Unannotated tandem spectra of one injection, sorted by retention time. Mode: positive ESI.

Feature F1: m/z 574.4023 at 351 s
425.4882 <9.3> / 433.8112 <10.4> / 487.3635 <9.6> / 497.3659 <11.0> / 507.6983 <8.8> / 520.5145 <57.8> / 524.8000 <100.0> / 539.2618 <9.0> / 548.2587 <15.3> / 556.4927 <36.7> / 557.4259 <25.1> / 559.5244 <10.1> / 566.0758 <20.8> / 570.2295 <14.8>

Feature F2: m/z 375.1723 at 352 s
263.0475 <74.1> / 319.1102 <100.0> / 375.1735 <39.9>

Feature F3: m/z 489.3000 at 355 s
376.2400 <5.8> / 377.1948 <8.8> / 431.4842 <6.1> / 432.2797 <41.1> / 433.2733 <100.0> / 471.3670 <13.7> / 472.3697 <24.3>

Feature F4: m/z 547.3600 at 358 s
220.9796 <8.6> / 481.0607 <99.1> / 487.3003 <100.0> / 488.3263 <24.0> / 491.5184 <10.2> / 494.4250 <9.8> / 526.7704 <11.2> / 528.5010 <8.7> / 529.3817 <42.9> / 530.3611 <59.8> / 532.2072 <14.5> / 534.9211 <9.6> / 538.3970 <61.5> / 541.1851 <54.4>

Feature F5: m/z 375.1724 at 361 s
263.0472 <65.4> / 319.1099 <100.0> / 375.1729 <41.7>

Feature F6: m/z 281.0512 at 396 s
123.0933 <5.6> / 137.1207 <4.9> / 183.1712 <5.3> / 206.1644 <6.0> / 207.1426 <11.1> / 209.1876 <6.0> / 221.2464 <12.3> / 223.1361 <10.5> / 235.1301 <10.5> / 239.2701 <9.4> / 245.1715 <12.2> / 253.2395 <6.2> / 263.1742 <100.0> / 264.2522 <4.5>

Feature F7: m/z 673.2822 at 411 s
198.9925 <7.4> / 331.0864 <20.7> / 387.1494 <20.6> / 505.0946 <26.2> / 561.1577 <100.0> / 617.2197 <58.2> / 673.2824 <9.4>

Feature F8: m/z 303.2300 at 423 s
135.0533 <5.2> / 195.1786 <17.7> / 215.2313 <4.9> / 233.2401 <4.2> / 243.1851 <7.1> / 245.2054 <17.7> / 247.1935 <4.8> / 257.2688 <13.0> / 261.1830 <4.3> / 267.2321 <6.4> / 275.2440 <35.0> / 285.2334 <100.0>

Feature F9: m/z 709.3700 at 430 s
92.9400 <23.0> / 98.9563 <26.7> / 98.9920 <21.1> / 156.0876 <23.3> / 162.0604 <21.5> / 178.9770 <29.5> / 184.0732 <100.0> / 337.1144 <20.8> / 400.9503 <32.4> / 409.1937 <23.5> / 447.4893 <22.2> / 490.9066 <23.1> / 563.1628 <47.4> / 574.8397 <28.9>

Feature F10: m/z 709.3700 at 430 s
481.1984 <28.1> / 579.3709 <17.5> / 623.5785 <20.5> / 647.9344 <25.4> / 648.8535 <31.2> / 649.4843 <40.9> / 651.3282 <44.5> / 653.3497 <22.7> / 665.3552 <42.8> / 666.4913 <77.1> / 673.4163 <21.1> / 690.8775 <53.1> / 691.5462 <100.0> / 692.5524 <52.7>

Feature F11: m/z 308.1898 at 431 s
129.0058 <20.2> / 171.2197 <25.5> / 176.1123 <45.3> / 218.1530 <25.8> / 267.1582 <63.0> / 272.2861 <16.1> / 285.1166 <11.6> / 290.2349 <100.0> / 291.1842 <6.7> / 308.1862 <39.1>

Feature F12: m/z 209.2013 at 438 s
100.0669 <14.7> / 121.1023 <9.4> / 124.1427 <8.7> / 135.1663 <7.5> / 139.1328 <33.0> / 149.0398 <33.9> / 151.0887 <12.0> / 152.1733 <24.1> / 163.1219 <11.7> / 167.0437 <29.1> / 181.1673 <6.7> / 182.1892 <54.7> / 191.0855 <100.0> / 192.1889 <13.1>

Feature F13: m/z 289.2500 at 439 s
231.2710 <5.3> / 245.2110 <9.6> / 271.2650 <100.0> / 289.2514 <19.5>

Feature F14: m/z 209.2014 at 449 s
100.1162 <10.4> / 113.1239 <5.4> / 121.0749 <6.1> / 123.1274 <5.3> / 135.1645 <6.5> / 149.0508 <31.0> / 151.0935 <12.7> / 152.1367 <19.4> / 153.1717 <8.1> / 167.1948 <30.1> / 181.1830 <8.4> / 182.1993 <40.3> / 191.1627 <100.0> / 192.1521 <16.5>

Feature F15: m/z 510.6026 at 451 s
163.1458 <12.6> / 191.1133 <17.1> / 192.0990 <36.2> / 193.0861 <13.5> / 209.2666 <5.8> / 210.1356 <100.0> / 211.1243 <7.2> / 463.6933 <24.3> / 464.6527 <35.7> / 491.7083 <40.8> / 493.3713 <6.8>

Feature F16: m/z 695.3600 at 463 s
415.3437 <4.2> / 637.3412 <100.0> / 638.4514 <7.3> / 639.3322 <5.0> / 652.6548 <22.4> / 653.5298 <7.9> / 656.7634 <11.0> / 657.6767 <9.9> / 658.7928 <10.4> / 659.4930 <14.3> / 686.6336 <99.3> / 687.5154 <40.7> / 688.5815 <7.2>

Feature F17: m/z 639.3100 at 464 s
393.0875 <5.1> / 394.0904 <8.2> / 395.0918 <6.7> / 526.1841 <16.7> / 527.1866 <29.7> / 582.2472 <27.4> / 583.2496 <100.0> / 639.3130 <14.3>

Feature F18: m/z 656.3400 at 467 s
599.2573 <5.0> / 600.4315 <19.2> / 638.4154 <8.9> / 639.4046 <100.0>

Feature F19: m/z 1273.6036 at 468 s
337.0245 <6.0> / 393.0871 <13.0> / 525.1830 <28.3> / 581.2434 <100.0> / 637.3051 <24.4>

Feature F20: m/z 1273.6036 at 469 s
525.1818 <12.2> / 581.2497 <38.1> / 637.3018 <100.0>

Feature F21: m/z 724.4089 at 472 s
231.2540 <16.9> / 337.3307 <16.0> / 354.2318 <17.5> / 464.5031 <16.7> / 509.4223 <16.7> / 518.2332 <22.9> / 563.4114 <19.6> / 594.3905 <21.9> / 621.2789 <16.5> / 637.4030 <88.4> / 648.5034 <33.3> / 689.3526 <26.0> / 706.6208 <100.0> / 707.6221 <69.3>

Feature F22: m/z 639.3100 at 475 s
393.0866 <4.8> / 394.0897 <7.6> / 395.0919 <6.9> / 526.1843 <15.5> / 527.1868 <30.2> / 582.2473 <23.2> / 583.2497 <100.0> / 639.3127 <14.9>

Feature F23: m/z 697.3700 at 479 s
625.9905 <24.6> / 637.3318 <100.0> / 638.4045 <11.4> / 659.2809 <17.1> / 679.3484 <5.5> / 688.8511 <14.1>

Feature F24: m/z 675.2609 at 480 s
459.3750 <17.5> / 460.3484 <65.6> / 461.3205 <99.3> / 462.3987 <31.1> / 545.4214 <8.8> / 603.9149 <100.0> / 615.4460 <18.3> / 617.4164 <12.7> / 618.3409 <8.4> / 619.4398 <18.3> / 631.3168 <8.0> / 657.4537 <75.3> / 658.4994 <23.3> / 667.0208 <58.5>

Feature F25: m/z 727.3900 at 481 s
369.1837 <7.1> / 613.2708 <29.6> / 669.3329 <100.0> / 727.3851 <31.1>

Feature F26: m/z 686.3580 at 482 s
123.9539 <6.3> / 189.0308 <7.9> / 226.0646 <7.8> / 230.0935 <27.7> / 241.0632 <12.0> / 245.0938 <22.6> / 261.9922 <6.5> / 367.1690 <13.3> / 369.1831 <17.9> / 386.2098 <100.0> / 401.2087 <79.0> / 468.1463 <7.5> / 613.2712 <13.0> / 669.3366 <17.9>

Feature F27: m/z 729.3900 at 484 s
369.1837 <9.9> / 370.1857 <8.1> / 558.2065 <5.0> / 613.2705 <13.5> / 614.2720 <43.5> / 615.2758 <12.7> / 669.3309 <19.8> / 670.3363 <100.0> / 671.3394 <42.7> / 729.3886 <11.5>

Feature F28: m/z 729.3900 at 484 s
669.4294 <18.3> / 670.3813 <100.0> / 671.3451 <17.7>

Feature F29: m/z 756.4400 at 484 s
369.1835 <9.6> / 613.2687 <37.7> / 669.3328 <100.0> / 756.4387 <21.9>

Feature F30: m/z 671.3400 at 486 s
181.0264 <25.0> / 283.1098 <10.3> / 313.1208 <23.9> / 314.1241 <21.6> / 369.1836 <63.6> / 370.1867 <88.7> / 371.1893 <26.1> / 557.2075 <15.0> / 558.2112 <53.8> / 559.2137 <25.7> / 613.2700 <12.3> / 614.2740 <100.0> / 615.2764 <60.0> / 671.3397 <34.1>

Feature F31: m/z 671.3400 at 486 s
369.2167 <4.1> / 370.2109 <5.7> / 558.2692 <5.4> / 613.7151 <25.6> / 614.3549 <100.0> / 615.1696 <39.1>

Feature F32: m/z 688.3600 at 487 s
114.9375 <30.9> / 119.0990 <28.4> / 128.8624 <32.9> / 184.0744 <100.0> / 201.8717 <36.7> / 243.3042 <38.2> / 306.2953 <33.3> / 387.2186 <43.4> / 388.2264 <55.2> / 448.6565 <32.7> / 505.3482 <43.1> / 557.1813 <49.6> / 586.2141 <37.6> / 657.8451 <32.0>

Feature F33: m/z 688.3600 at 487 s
670.6102 <10.0> / 671.4033 <100.0>

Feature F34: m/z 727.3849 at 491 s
115.8461 <4.1> / 176.9764 <4.4> / 259.0336 <4.3> / 369.1832 <31.9> / 444.3467 <4.4> / 551.6216 <5.0> / 557.2040 <11.5> / 613.2698 <65.0> / 669.3325 <100.0> / 694.6461 <5.1> / 697.6722 <5.2> / 727.3752 <5.1>

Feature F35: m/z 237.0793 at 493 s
95.1100 <1.9> / 104.0718 <3.0> / 105.0419 <1.5> / 109.1436 <1.9> / 123.1036 <2.3> / 135.1252 <3.1> / 137.0068 <1.5> / 149.0658 <3.2> / 153.1870 <1.9> / 179.0822 <4.2> / 191.1861 <2.6> / 219.1507 <35.3> / 237.0761 <100.0>

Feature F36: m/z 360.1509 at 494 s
258.0009 <5.1> / 300.1655 <4.6> / 301.0345 <5.8> / 311.1148 <40.2> / 325.2734 <4.3> / 327.2842 <4.3> / 328.3211 <4.0> / 341.4174 <4.8> / 342.4015 <12.6> / 343.2222 <100.0>

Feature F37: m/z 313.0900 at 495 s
91.0382 <6.7> / 107.0522 <24.3> / 207.0326 <20.2> / 208.0327 <29.5> / 209.0290 <34.9> / 211.0079 <8.4> / 223.0277 <26.0> / 224.0280 <33.6> / 225.0424 <80.1> / 226.0434 <85.8> / 227.0398 <100.0> / 241.0381 <42.3> / 242.0387 <53.9> / 243.0347 <53.0>

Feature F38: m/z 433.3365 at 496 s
162.1108 <19.9> / 163.1170 <63.9> / 164.1009 <4.2> / 191.1120 <7.6> / 192.0961 <4.2> / 204.0993 <5.9> / 205.1054 <100.0> / 206.1115 <94.7> / 223.1384 <61.6> / 372.3093 <6.5> / 373.3159 <22.2>

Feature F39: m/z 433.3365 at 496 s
205.1194 <13.4> / 206.1116 <11.9> / 223.1439 <100.0> / 372.3194 <5.6> / 373.2992 <15.0> / 400.3494 <21.6> / 401.3152 <60.4> / 414.3593 <9.7> / 415.3714 <17.0>

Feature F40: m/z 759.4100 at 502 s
241.0630 <6.4> / 245.0941 <10.4> / 371.1985 <5.2> / 401.2093 <100.0> / 402.2124 <13.1> / 701.3577 <42.5> / 702.3624 <11.1>

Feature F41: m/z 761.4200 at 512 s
701.4948 <13.1> / 702.4694 <100.0> / 703.5126 <79.2> / 743.1400 <5.1> / 743.7758 <16.7> / 744.6157 <4.9>

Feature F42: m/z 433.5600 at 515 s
114.0664 <4.4> / 133.0833 <100.0>

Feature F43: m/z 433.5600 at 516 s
114.1536 <4.7> / 133.0510 <100.0> / 387.4714 <11.2> / 415.5043 <24.4> / 416.3755 <5.1>

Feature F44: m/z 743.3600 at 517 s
658.4412 <9.7> / 669.3827 <7.9> / 682.6721 <7.6> / 683.3718 <18.8> / 684.4827 <11.5> / 685.3456 <100.0> / 686.0285 <6.9> / 699.5812 <6.8> / 707.3317 <8.3> / 711.5118 <6.8> / 717.8342 <6.8> / 724.3346 <9.0> / 725.3622 <24.6> / 726.2017 <8.6>

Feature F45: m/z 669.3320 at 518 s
181.0266 <18.8> / 245.0946 <8.1> / 283.1101 <12.4> / 313.1209 <31.2> / 369.1837 <100.0> / 370.1867 <6.6> / 557.2075 <54.2> / 558.2104 <5.0> / 613.2706 <94.1> / 614.2756 <10.0> / 669.3337 <42.3>

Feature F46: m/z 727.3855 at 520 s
184.0747 <22.9> / 197.0576 <39.1> / 313.1194 <25.6> / 363.1718 <31.3> / 369.1832 <59.1> / 371.1634 <35.0> / 419.2365 <43.0> / 475.3009 <22.0> / 557.2055 <52.7> / 575.3554 <28.7> / 613.2699 <100.0> / 614.2787 <27.0> / 669.3301 <70.3> / 670.3392 <22.4>

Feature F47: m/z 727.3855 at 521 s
471.3214 <4.4> / 613.4254 <5.3> / 623.2426 <4.6> / 650.5955 <4.3> / 667.4265 <18.4> / 668.4311 <6.4> / 669.4135 <100.0> / 670.3854 <7.4> / 671.4600 <6.8> / 683.2087 <4.3> / 691.4539 <5.5> / 701.9340 <5.8> / 709.5322 <13.6> / 710.4822 <6.8>

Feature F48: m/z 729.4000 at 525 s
669.3855 <14.6> / 670.4327 <11.7> / 671.4083 <100.0>

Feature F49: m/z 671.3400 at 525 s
181.0264 <26.6> / 283.1099 <10.2> / 313.1205 <27.9> / 314.1241 <25.1> / 369.1834 <66.6> / 370.1866 <95.1> / 371.1894 <38.0> / 557.2079 <15.1> / 558.2111 <58.2> / 559.2137 <39.3> / 613.2684 <11.4> / 614.2737 <100.0> / 615.2761 <89.3> / 671.3387 <49.1>

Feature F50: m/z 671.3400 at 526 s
370.2339 <5.1> / 558.2766 <4.9> / 575.3868 <5.0> / 593.3633 <10.4> / 613.4321 <12.1> / 614.3960 <100.0> / 615.3069 <54.3> / 639.3590 <5.7> / 653.5162 <8.2> / 654.5631 <4.7>

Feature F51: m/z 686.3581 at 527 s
431.2084 <11.0> / 459.3189 <11.7> / 496.3631 <20.4> / 609.5850 <8.2> / 610.5374 <8.5> / 612.5757 <7.6> / 626.4623 <17.9> / 627.5479 <9.3> / 630.4479 <12.4> / 641.5319 <12.0> / 651.6069 <11.7> / 667.7380 <10.7> / 668.4882 <58.5> / 669.4869 <100.0>

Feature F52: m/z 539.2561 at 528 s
131.0673 <5.2> / 159.1039 <47.9> / 174.9867 <15.0> / 231.0422 <32.3> / 253.1277 <16.6> / 483.1989 <100.0>

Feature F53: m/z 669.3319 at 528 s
181.0265 <18.5> / 245.0944 <6.8> / 283.1100 <12.5> / 313.1208 <31.4> / 369.1837 <100.0> / 557.2075 <55.4> / 613.2706 <89.8> / 669.3338 <41.0>

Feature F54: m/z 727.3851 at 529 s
350.2317 <8.1> / 369.2518 <10.2> / 470.0629 <7.9> / 471.2573 <12.5> / 497.3432 <11.0> / 578.4896 <14.6> / 621.5358 <18.3> / 639.4761 <18.2> / 661.4208 <37.1> / 667.5447 <32.1> / 669.3312 <100.0> / 692.4420 <12.9> / 709.3638 <81.9> / 710.4315 <15.9>

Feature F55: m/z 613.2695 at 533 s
181.0264 <7.3> / 189.0312 <4.2> / 195.0421 <4.5> / 227.0471 <5.1> / 245.0942 <7.4> / 283.1098 <11.8> / 313.1205 <100.0> / 369.1834 <27.9> / 501.1444 <7.6> / 557.2068 <83.8> / 613.2704 <37.5>

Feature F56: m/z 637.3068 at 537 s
337.0247 <6.7> / 393.0873 <16.2> / 469.1183 <4.7> / 525.1806 <38.6> / 581.2433 <100.0> / 637.3022 <11.7>

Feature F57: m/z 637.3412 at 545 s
165.0316 <15.0> / 241.0633 <7.5> / 297.1259 <12.2> / 353.1887 <100.0> / 393.0877 <7.0> / 525.1610 <9.3> / 525.2272 <22.2> / 581.2177 <17.3> / 581.2879 <84.8> / 637.3448 <96.4>

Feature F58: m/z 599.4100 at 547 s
133.0864 <7.4> / 219.1746 <93.9> / 220.1781 <100.0> / 221.1810 <35.3> / 543.1870 <6.3>

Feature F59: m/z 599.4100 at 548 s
219.1624 <93.5> / 220.1451 <100.0> / 221.1323 <36.2> / 525.3879 <6.1> / 526.3176 <6.5> / 580.5641 <5.4> / 581.5927 <27.5> / 582.3648 <37.4>

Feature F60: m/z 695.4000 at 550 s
353.1885 <4.9> / 581.2806 <15.5> / 637.3431 <100.0> / 695.3953 <47.5>

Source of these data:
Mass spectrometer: LTQ Velos ETD
Method: lipidomics LC-MS/MS positive mode
Run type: pooled QC
Title: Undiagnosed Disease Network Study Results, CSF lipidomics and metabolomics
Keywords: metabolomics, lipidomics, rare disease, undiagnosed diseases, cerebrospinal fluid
